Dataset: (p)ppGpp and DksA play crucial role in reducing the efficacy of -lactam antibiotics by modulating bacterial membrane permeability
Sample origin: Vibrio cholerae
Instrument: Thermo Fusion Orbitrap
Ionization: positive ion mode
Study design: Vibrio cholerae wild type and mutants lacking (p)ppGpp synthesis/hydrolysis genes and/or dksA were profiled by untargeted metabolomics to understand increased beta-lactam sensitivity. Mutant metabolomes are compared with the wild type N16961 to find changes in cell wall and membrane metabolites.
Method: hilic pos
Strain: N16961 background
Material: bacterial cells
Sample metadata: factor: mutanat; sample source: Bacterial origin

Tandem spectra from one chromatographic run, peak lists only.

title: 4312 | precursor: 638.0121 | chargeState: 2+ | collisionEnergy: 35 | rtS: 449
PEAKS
- mz=104.9929; RelativeIntensity=0.47
- mz=128.9541; RelativeIntensity=0.05
- mz=144.9281; RelativeIntensity=0.05
- mz=186.9962; RelativeIntensity=0.73
- mz=268.9997; RelativeIntensity=1.00
- mz=270.0031; RelativeIntensity=0.05
- mz=351.0031; RelativeIntensity=0.07
- mz=433.0065; RelativeIntensity=0.35
- mz=515.0101; RelativeIntensity=0.19

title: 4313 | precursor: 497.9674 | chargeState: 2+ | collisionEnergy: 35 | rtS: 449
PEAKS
- mz=104.9929; RelativeIntensity=0.21
- mz=128.9542; RelativeIntensity=1.00
- mz=186.9961; RelativeIntensity=0.17
- mz=234.9188; RelativeIntensity=0.12
- mz=268.9996; RelativeIntensity=0.11
- mz=292.9609; RelativeIntensity=0.31
- mz=316.9222; RelativeIntensity=0.26
- mz=374.9642; RelativeIntensity=0.08
- mz=398.9256; RelativeIntensity=0.09
- mz=456.9672; RelativeIntensity=0.06
- mz=480.9289; RelativeIntensity=0.08
- mz=538.9713; RelativeIntensity=0.05
- mz=562.9329; RelativeIntensity=0.05

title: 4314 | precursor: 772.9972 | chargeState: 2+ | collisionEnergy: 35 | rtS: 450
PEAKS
- mz=104.9929; RelativeIntensity=0.69
- mz=128.9541; RelativeIntensity=0.62
- mz=186.9962; RelativeIntensity=0.79
- mz=268.9997; RelativeIntensity=1.00
- mz=270.0031; RelativeIntensity=0.05
- mz=292.9609; RelativeIntensity=0.80
- mz=316.9224; RelativeIntensity=0.10
- mz=351.0029; RelativeIntensity=0.06
- mz=374.9644; RelativeIntensity=0.22
- mz=433.0066; RelativeIntensity=0.24
- mz=456.9679; RelativeIntensity=0.20
- mz=538.9715; RelativeIntensity=0.16
- mz=620.9749; RelativeIntensity=0.10
- mz=702.9789; RelativeIntensity=0.07

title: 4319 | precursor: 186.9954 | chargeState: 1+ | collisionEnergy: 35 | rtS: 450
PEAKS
- mz=104.9929; RelativeIntensity=1.00

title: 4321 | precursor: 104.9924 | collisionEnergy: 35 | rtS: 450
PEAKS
- mz=55.2945; RelativeIntensity=0.16
- mz=62.9820; RelativeIntensity=0.17
- mz=64.0162; RelativeIntensity=1.00
- mz=65.8726; RelativeIntensity=0.15
- mz=97.2774; RelativeIntensity=0.15
- mz=104.9930; RelativeIntensity=0.69

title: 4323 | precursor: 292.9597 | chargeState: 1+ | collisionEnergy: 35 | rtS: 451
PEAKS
- mz=128.9542; RelativeIntensity=1.00

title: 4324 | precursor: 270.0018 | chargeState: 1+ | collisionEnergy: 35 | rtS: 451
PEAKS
- mz=104.9930; RelativeIntensity=1.00
- mz=105.9962; RelativeIntensity=0.40
- mz=186.9962; RelativeIntensity=0.06
- mz=187.9995; RelativeIntensity=0.10

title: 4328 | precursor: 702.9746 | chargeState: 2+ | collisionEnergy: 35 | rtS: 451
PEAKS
- mz=104.9929; RelativeIntensity=0.05
- mz=128.9543; RelativeIntensity=1.00
- mz=186.9962; RelativeIntensity=0.06
- mz=268.9996; RelativeIntensity=0.05
- mz=292.9611; RelativeIntensity=0.78
- mz=316.9223; RelativeIntensity=0.05
- mz=374.9645; RelativeIntensity=0.28
- mz=456.9679; RelativeIntensity=0.27
- mz=538.9714; RelativeIntensity=0.18

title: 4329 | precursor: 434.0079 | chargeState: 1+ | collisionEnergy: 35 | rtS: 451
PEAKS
- mz=104.9930; RelativeIntensity=1.00
- mz=105.9962; RelativeIntensity=0.15
- mz=128.9541; RelativeIntensity=0.05
- mz=186.9962; RelativeIntensity=0.58
- mz=187.9995; RelativeIntensity=0.22
- mz=268.9996; RelativeIntensity=0.21
- mz=270.0031; RelativeIntensity=0.15

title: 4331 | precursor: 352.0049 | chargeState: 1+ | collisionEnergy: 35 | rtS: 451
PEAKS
- mz=104.9930; RelativeIntensity=1.00
- mz=105.9962; RelativeIntensity=0.23
- mz=186.9962; RelativeIntensity=0.46
- mz=187.9995; RelativeIntensity=0.28
- mz=268.9996; RelativeIntensity=0.05
- mz=270.0029; RelativeIntensity=0.08

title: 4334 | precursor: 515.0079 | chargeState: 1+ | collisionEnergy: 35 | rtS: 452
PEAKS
- mz=104.9930; RelativeIntensity=0.86
- mz=186.9964; RelativeIntensity=0.72
- mz=268.9998; RelativeIntensity=1.00

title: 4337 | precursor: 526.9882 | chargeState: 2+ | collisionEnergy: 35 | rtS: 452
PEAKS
- mz=104.9928; RelativeIntensity=0.47
- mz=128.9541; RelativeIntensity=1.00
- mz=186.9961; RelativeIntensity=0.41
- mz=234.9184; RelativeIntensity=0.12
- mz=250.9499; RelativeIntensity=0.06
- mz=268.9995; RelativeIntensity=0.32
- mz=292.9608; RelativeIntensity=0.51
- mz=316.9220; RelativeIntensity=0.15
- mz=340.8832; RelativeIntensity=0.29
- mz=374.9648; RelativeIntensity=0.13
- mz=398.9263; RelativeIntensity=0.05
- mz=456.9671; RelativeIntensity=0.11
- mz=538.9708; RelativeIntensity=0.12
- mz=620.9748; RelativeIntensity=0.05

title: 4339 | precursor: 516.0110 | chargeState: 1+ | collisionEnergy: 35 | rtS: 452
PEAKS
- mz=104.9928; RelativeIntensity=1.00
- mz=105.9962; RelativeIntensity=0.10
- mz=128.9541; RelativeIntensity=0.42
- mz=186.9961; RelativeIntensity=0.70
- mz=187.9994; RelativeIntensity=0.19
- mz=268.9995; RelativeIntensity=0.84
- mz=270.0030; RelativeIntensity=0.41
- mz=292.9607; RelativeIntensity=0.15

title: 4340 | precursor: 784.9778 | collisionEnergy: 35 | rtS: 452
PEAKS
- mz=128.9541; RelativeIntensity=1.00
- mz=292.9608; RelativeIntensity=0.50
- mz=374.9644; RelativeIntensity=0.20
- mz=456.9678; RelativeIntensity=0.21
- mz=538.9711; RelativeIntensity=0.15

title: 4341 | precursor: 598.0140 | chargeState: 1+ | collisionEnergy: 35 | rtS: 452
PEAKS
- mz=104.9928; RelativeIntensity=1.00
- mz=105.9963; RelativeIntensity=0.10
- mz=128.9540; RelativeIntensity=0.23
- mz=186.9961; RelativeIntensity=0.74
- mz=187.9995; RelativeIntensity=0.16
- mz=268.9995; RelativeIntensity=0.98
- mz=270.0029; RelativeIntensity=0.34
- mz=292.9610; RelativeIntensity=0.07
- mz=351.0024; RelativeIntensity=0.05
- mz=433.0068; RelativeIntensity=0.10
- mz=434.0096; RelativeIntensity=0.10

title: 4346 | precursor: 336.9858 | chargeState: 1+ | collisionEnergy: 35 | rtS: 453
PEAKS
- mz=59.0494; RelativeIntensity=0.06
- mz=90.9770; RelativeIntensity=0.13
- mz=104.9928; RelativeIntensity=1.00
- mz=172.9804; RelativeIntensity=0.16
- mz=186.9961; RelativeIntensity=0.56
- mz=254.9840; RelativeIntensity=0.08

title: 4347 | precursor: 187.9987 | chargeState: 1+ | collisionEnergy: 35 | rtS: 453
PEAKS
- mz=104.9928; RelativeIntensity=1.00
- mz=105.9962; RelativeIntensity=0.87

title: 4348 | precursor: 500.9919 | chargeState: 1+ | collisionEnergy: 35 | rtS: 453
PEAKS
- mz=104.9928; RelativeIntensity=1.00
- mz=128.9539; RelativeIntensity=0.92
- mz=144.9279; RelativeIntensity=0.15
- mz=186.9959; RelativeIntensity=0.91
- mz=213.8618; RelativeIntensity=0.09
- mz=217.1156; RelativeIntensity=0.08
- mz=234.9185; RelativeIntensity=0.20
- mz=254.9836; RelativeIntensity=0.38
- mz=268.9993; RelativeIntensity=0.80
- mz=274.9117; RelativeIntensity=0.62
- mz=332.8705; RelativeIntensity=0.70
- mz=356.8574; RelativeIntensity=0.19
- mz=462.4066; RelativeIntensity=0.08
- mz=488.9140; RelativeIntensity=0.08

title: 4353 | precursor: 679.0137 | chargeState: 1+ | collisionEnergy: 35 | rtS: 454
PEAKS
- mz=68.9442; RelativeIntensity=0.30
- mz=93.0751; RelativeIntensity=0.30
- mz=104.9926; RelativeIntensity=0.50
- mz=138.9141; RelativeIntensity=0.31
- mz=186.9964; RelativeIntensity=0.63
- mz=268.9992; RelativeIntensity=1.00
- mz=277.0412; RelativeIntensity=0.31
- mz=314.2693; RelativeIntensity=0.29
- mz=320.0203; RelativeIntensity=0.34
- mz=348.7102; RelativeIntensity=0.28
- mz=388.6807; RelativeIntensity=0.31
- mz=431.0044; RelativeIntensity=0.37
- mz=433.0056; RelativeIntensity=0.53
- mz=562.6655; RelativeIntensity=0.31

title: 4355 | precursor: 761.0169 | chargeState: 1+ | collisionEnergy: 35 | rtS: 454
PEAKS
- mz=64.0894; RelativeIntensity=0.73
- mz=128.9540; RelativeIntensity=0.95
- mz=191.0124; RelativeIntensity=0.92
- mz=204.1688; RelativeIntensity=0.73
- mz=438.8004; RelativeIntensity=0.94
- mz=455.7657; RelativeIntensity=0.81
- mz=584.5823; RelativeIntensity=0.80
- mz=617.2146; RelativeIntensity=1.00

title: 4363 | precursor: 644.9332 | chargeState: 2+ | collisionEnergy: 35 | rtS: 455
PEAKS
- mz=59.1057; RelativeIntensity=0.64
- mz=62.9385; RelativeIntensity=0.58
- mz=111.5535; RelativeIntensity=0.67
- mz=144.9278; RelativeIntensity=0.73
- mz=171.3162; RelativeIntensity=0.64
- mz=189.8299; RelativeIntensity=0.60
- mz=316.9227; RelativeIntensity=0.85
- mz=333.4050; RelativeIntensity=0.68
- mz=356.8596; RelativeIntensity=0.59
- mz=458.7977; RelativeIntensity=0.78
- mz=462.8217; RelativeIntensity=1.00
- mz=520.7803; RelativeIntensity=0.67
- mz=953.2020; RelativeIntensity=0.67
- mz=1142.6809; RelativeIntensity=0.60

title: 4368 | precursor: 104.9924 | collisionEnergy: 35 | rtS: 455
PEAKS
- mz=51.1064; RelativeIntensity=0.61
- mz=51.7479; RelativeIntensity=0.64
- mz=53.8272; RelativeIntensity=0.61
- mz=60.3830; RelativeIntensity=0.59
- mz=64.2911; RelativeIntensity=0.66
- mz=64.7014; RelativeIntensity=0.85
- mz=65.0651; RelativeIntensity=0.84
- mz=80.4081; RelativeIntensity=0.61
- mz=82.3770; RelativeIntensity=0.64
- mz=83.7643; RelativeIntensity=0.69
- mz=85.9377; RelativeIntensity=0.61
- mz=87.1002; RelativeIntensity=1.00
- mz=89.5774; RelativeIntensity=0.58
- mz=91.6772; RelativeIntensity=0.63

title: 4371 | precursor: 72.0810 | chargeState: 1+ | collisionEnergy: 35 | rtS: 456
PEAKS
- mz=61.9765; RelativeIntensity=0.01
- mz=72.0812; RelativeIntensity=1.00

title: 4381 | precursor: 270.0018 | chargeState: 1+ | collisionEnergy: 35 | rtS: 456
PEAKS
- mz=98.8973; RelativeIntensity=0.26
- mz=104.9927; RelativeIntensity=1.00
- mz=112.1291; RelativeIntensity=0.28
- mz=143.8121; RelativeIntensity=0.28

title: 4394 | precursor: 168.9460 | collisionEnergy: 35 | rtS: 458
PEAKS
- mz=62.9819; RelativeIntensity=0.14
- mz=96.0448; RelativeIntensity=0.16
- mz=113.9306; RelativeIntensity=0.09
- mz=128.9540; RelativeIntensity=1.00

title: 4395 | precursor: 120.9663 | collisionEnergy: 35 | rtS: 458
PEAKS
- mz=54.2667; RelativeIntensity=0.54
- mz=62.9820; RelativeIntensity=1.00
- mz=64.9918; RelativeIntensity=0.68
- mz=67.7730; RelativeIntensity=0.69
- mz=71.6488; RelativeIntensity=0.66
- mz=99.2110; RelativeIntensity=0.65
- mz=109.0016; RelativeIntensity=0.65

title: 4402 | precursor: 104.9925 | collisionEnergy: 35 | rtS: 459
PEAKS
- mz=54.8789; RelativeIntensity=0.95
- mz=57.4927; RelativeIntensity=0.95
- mz=58.2090; RelativeIntensity=0.86
- mz=69.3876; RelativeIntensity=0.87
- mz=73.3201; RelativeIntensity=0.89
- mz=77.2153; RelativeIntensity=0.97
- mz=77.5062; RelativeIntensity=0.90
- mz=87.0999; RelativeIntensity=1.00

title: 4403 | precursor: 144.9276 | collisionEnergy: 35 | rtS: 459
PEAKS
- mz=54.9942; RelativeIntensity=0.17
- mz=58.0653; RelativeIntensity=0.15
- mz=62.4659; RelativeIntensity=0.19
- mz=65.1479; RelativeIntensity=0.16
- mz=83.2682; RelativeIntensity=0.17
- mz=87.6551; RelativeIntensity=0.15
- mz=111.1647; RelativeIntensity=0.18
- mz=119.4393; RelativeIntensity=0.19
- mz=120.3812; RelativeIntensity=0.16
- mz=121.2166; RelativeIntensity=0.16
- mz=138.2338; RelativeIntensity=0.17
- mz=144.9281; RelativeIntensity=1.00

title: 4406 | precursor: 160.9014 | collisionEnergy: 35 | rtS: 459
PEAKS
- mz=53.9510; RelativeIntensity=0.21
- mz=60.0540; RelativeIntensity=0.19
- mz=66.0901; RelativeIntensity=0.24
- mz=160.9019; RelativeIntensity=1.00

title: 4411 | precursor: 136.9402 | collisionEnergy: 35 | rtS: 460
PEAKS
- mz=67.9865; RelativeIntensity=0.63
- mz=81.0702; RelativeIntensity=1.00
- mz=134.0150; RelativeIntensity=0.65

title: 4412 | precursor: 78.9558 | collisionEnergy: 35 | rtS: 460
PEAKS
- mz=61.5783; RelativeIntensity=0.64
- mz=63.9982; RelativeIntensity=1.00
- mz=74.4617; RelativeIntensity=0.73

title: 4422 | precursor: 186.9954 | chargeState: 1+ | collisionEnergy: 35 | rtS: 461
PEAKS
- mz=58.0654; RelativeIntensity=0.04
- mz=100.0761; RelativeIntensity=0.06
- mz=104.9928; RelativeIntensity=1.00
- mz=127.1233; RelativeIntensity=0.04
- mz=128.9541; RelativeIntensity=0.13

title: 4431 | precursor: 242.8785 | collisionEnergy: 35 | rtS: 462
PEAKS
- mz=78.0201; RelativeIntensity=0.18
- mz=78.9561; RelativeIntensity=1.00
- mz=144.9279; RelativeIntensity=0.73
- mz=160.9019; RelativeIntensity=0.39
- mz=215.1995; RelativeIntensity=0.21

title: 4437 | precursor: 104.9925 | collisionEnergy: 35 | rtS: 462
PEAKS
- mz=71.0167; RelativeIntensity=1.00
- mz=76.9642; RelativeIntensity=0.82
- mz=77.9082; RelativeIntensity=0.88
- mz=87.1001; RelativeIntensity=0.95

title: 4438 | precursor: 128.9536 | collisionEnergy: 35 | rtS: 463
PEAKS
- mz=55.9624; RelativeIntensity=0.19
- mz=61.9742; RelativeIntensity=0.22
- mz=62.9819; RelativeIntensity=0.62
- mz=128.9542; RelativeIntensity=1.00

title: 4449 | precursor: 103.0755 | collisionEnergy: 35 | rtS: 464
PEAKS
- mz=69.0704; RelativeIntensity=0.12
- mz=86.0969; RelativeIntensity=1.00

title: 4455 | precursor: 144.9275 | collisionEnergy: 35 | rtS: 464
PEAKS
- mz=56.7468; RelativeIntensity=0.22
- mz=58.0654; RelativeIntensity=0.23
- mz=60.9150; RelativeIntensity=0.21
- mz=68.3105; RelativeIntensity=0.20
- mz=82.4018; RelativeIntensity=0.20
- mz=82.5312; RelativeIntensity=0.20
- mz=86.1417; RelativeIntensity=0.18
- mz=144.9281; RelativeIntensity=1.00

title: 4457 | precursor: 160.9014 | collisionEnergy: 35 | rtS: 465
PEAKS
- mz=55.0486; RelativeIntensity=0.24
- mz=91.9377; RelativeIntensity=0.18
- mz=128.0401; RelativeIntensity=0.21
- mz=160.9021; RelativeIntensity=1.00

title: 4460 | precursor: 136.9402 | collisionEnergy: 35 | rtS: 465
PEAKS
- mz=58.9352; RelativeIntensity=1.00

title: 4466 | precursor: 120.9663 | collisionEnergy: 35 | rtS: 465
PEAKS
- mz=67.1073; RelativeIntensity=0.68
- mz=70.3884; RelativeIntensity=0.74
- mz=86.7563; RelativeIntensity=0.75
- mz=92.4011; RelativeIntensity=1.00
- mz=105.9352; RelativeIntensity=0.78
- mz=108.0609; RelativeIntensity=0.80

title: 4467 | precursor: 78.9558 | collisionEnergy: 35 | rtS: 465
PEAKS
- mz=53.1873; RelativeIntensity=0.59
- mz=56.7992; RelativeIntensity=0.61
- mz=59.0560; RelativeIntensity=0.52
- mz=63.6152; RelativeIntensity=0.66
- mz=63.9980; RelativeIntensity=1.00
- mz=64.8463; RelativeIntensity=0.63

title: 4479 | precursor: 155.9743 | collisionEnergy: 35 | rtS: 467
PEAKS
- mz=83.0606; RelativeIntensity=0.20
- mz=83.8870; RelativeIntensity=0.12
- mz=110.0719; RelativeIntensity=1.00
- mz=114.0918; RelativeIntensity=0.21

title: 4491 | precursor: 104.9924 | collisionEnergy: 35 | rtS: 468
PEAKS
- mz=51.8218; RelativeIntensity=0.87
- mz=52.3759; RelativeIntensity=0.79
- mz=56.3051; RelativeIntensity=0.79
- mz=63.8114; RelativeIntensity=0.82
- mz=87.1002; RelativeIntensity=1.00
- mz=102.5016; RelativeIntensity=0.96

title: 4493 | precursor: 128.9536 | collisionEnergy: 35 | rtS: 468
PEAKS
- mz=62.9819; RelativeIntensity=0.49
- mz=68.7544; RelativeIntensity=0.28
- mz=70.8314; RelativeIntensity=0.32
- mz=89.1390; RelativeIntensity=0.31
- mz=89.9355; RelativeIntensity=0.35
- mz=128.9539; RelativeIntensity=1.00

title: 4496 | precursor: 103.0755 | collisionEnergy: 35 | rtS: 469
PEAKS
- mz=69.0703; RelativeIntensity=0.10
- mz=86.0969; RelativeIntensity=1.00

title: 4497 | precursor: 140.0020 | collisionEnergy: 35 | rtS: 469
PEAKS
- mz=50.7648; RelativeIntensity=0.72
- mz=54.5781; RelativeIntensity=0.88
- mz=56.7277; RelativeIntensity=0.76
- mz=60.8631; RelativeIntensity=0.86
- mz=61.8978; RelativeIntensity=0.83
- mz=69.0338; RelativeIntensity=1.00
- mz=74.5175; RelativeIntensity=0.83
- mz=77.3444; RelativeIntensity=0.95
- mz=81.5751; RelativeIntensity=0.81
- mz=82.7115; RelativeIntensity=0.90
- mz=131.4954; RelativeIntensity=0.77

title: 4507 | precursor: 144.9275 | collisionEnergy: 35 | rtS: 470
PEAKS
- mz=51.0384; RelativeIntensity=0.27
- mz=53.0418; RelativeIntensity=0.22
- mz=102.0671; RelativeIntensity=0.25
- mz=144.9279; RelativeIntensity=1.00

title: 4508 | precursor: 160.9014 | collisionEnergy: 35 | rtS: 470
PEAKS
- mz=53.5519; RelativeIntensity=0.24
- mz=53.9158; RelativeIntensity=0.27
- mz=65.4818; RelativeIntensity=0.18
- mz=75.6146; RelativeIntensity=0.19
- mz=81.5285; RelativeIntensity=0.18
- mz=90.7011; RelativeIntensity=0.21
- mz=111.2510; RelativeIntensity=0.20
- mz=112.2747; RelativeIntensity=0.21
- mz=136.3797; RelativeIntensity=0.18
- mz=158.4537; RelativeIntensity=0.20
- mz=160.9019; RelativeIntensity=1.00

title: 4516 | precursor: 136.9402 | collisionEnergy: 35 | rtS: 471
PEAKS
- mz=50.9706; RelativeIntensity=0.77
- mz=81.0703; RelativeIntensity=1.00

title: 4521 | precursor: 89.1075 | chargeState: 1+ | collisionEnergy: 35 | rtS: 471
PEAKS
- mz=72.0813; RelativeIntensity=1.00

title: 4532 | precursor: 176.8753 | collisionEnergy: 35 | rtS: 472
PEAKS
- mz=50.2798; RelativeIntensity=0.32
- mz=53.2047; RelativeIntensity=0.30
- mz=54.1766; RelativeIntensity=0.36
- mz=57.1185; RelativeIntensity=0.37
- mz=65.7214; RelativeIntensity=0.33
- mz=67.3237; RelativeIntensity=0.37
- mz=74.1340; RelativeIntensity=0.34
- mz=84.7902; RelativeIntensity=0.32
- mz=89.5432; RelativeIntensity=0.43
- mz=144.7080; RelativeIntensity=0.39
- mz=173.5477; RelativeIntensity=1.00
- mz=176.8758; RelativeIntensity=0.72

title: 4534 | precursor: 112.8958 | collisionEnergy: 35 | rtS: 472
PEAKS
- mz=72.0812; RelativeIntensity=1.00
- mz=97.0800; RelativeIntensity=0.19
- mz=107.1101; RelativeIntensity=0.22

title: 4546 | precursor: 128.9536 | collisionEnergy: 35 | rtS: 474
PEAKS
- mz=54.7325; RelativeIntensity=0.49
- mz=58.0314; RelativeIntensity=0.49
- mz=66.8584; RelativeIntensity=0.49
- mz=76.7123; RelativeIntensity=0.45
- mz=81.1744; RelativeIntensity=0.46
- mz=128.9540; RelativeIntensity=1.00

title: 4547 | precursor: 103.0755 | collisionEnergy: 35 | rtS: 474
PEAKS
- mz=69.0703; RelativeIntensity=0.15
- mz=86.0969; RelativeIntensity=1.00

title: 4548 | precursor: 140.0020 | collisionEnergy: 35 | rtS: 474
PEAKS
- mz=54.4241; RelativeIntensity=0.45
- mz=55.0619; RelativeIntensity=0.45
- mz=67.3602; RelativeIntensity=0.50
- mz=69.0338; RelativeIntensity=1.00
- mz=93.3292; RelativeIntensity=0.48
- mz=97.3552; RelativeIntensity=0.49
- mz=107.2487; RelativeIntensity=0.46
- mz=108.7468; RelativeIntensity=0.42
- mz=117.8744; RelativeIntensity=0.43

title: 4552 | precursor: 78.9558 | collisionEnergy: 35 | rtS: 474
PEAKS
- mz=63.9981; RelativeIntensity=1.00
- mz=69.2413; RelativeIntensity=0.75
- mz=69.9298; RelativeIntensity=0.74
- mz=70.1520; RelativeIntensity=0.76
- mz=74.6223; RelativeIntensity=0.71
- mz=75.4320; RelativeIntensity=0.73
- mz=77.2075; RelativeIntensity=0.70

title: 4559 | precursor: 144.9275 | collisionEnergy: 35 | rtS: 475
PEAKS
- mz=58.0654; RelativeIntensity=0.66
- mz=105.0632; RelativeIntensity=0.41
- mz=110.9100; RelativeIntensity=0.42
- mz=124.0279; RelativeIntensity=0.40
- mz=144.9279; RelativeIntensity=1.00

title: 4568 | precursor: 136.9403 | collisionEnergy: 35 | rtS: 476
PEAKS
- mz=54.9993; RelativeIntensity=0.79
- mz=73.9198; RelativeIntensity=0.80
- mz=81.0702; RelativeIntensity=1.00

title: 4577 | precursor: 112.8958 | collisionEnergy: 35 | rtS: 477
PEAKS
- mz=58.9557; RelativeIntensity=0.29
- mz=72.0810; RelativeIntensity=1.00
- mz=91.9056; RelativeIntensity=0.27
- mz=100.9919; RelativeIntensity=0.28

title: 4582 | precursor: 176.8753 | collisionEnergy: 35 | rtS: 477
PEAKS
- mz=60.0644; RelativeIntensity=0.60
- mz=81.0519; RelativeIntensity=0.63
- mz=108.9198; RelativeIntensity=0.52
- mz=113.0872; RelativeIntensity=0.63
- mz=118.9271; RelativeIntensity=0.62
- mz=121.8392; RelativeIntensity=0.56
- mz=176.8760; RelativeIntensity=1.00
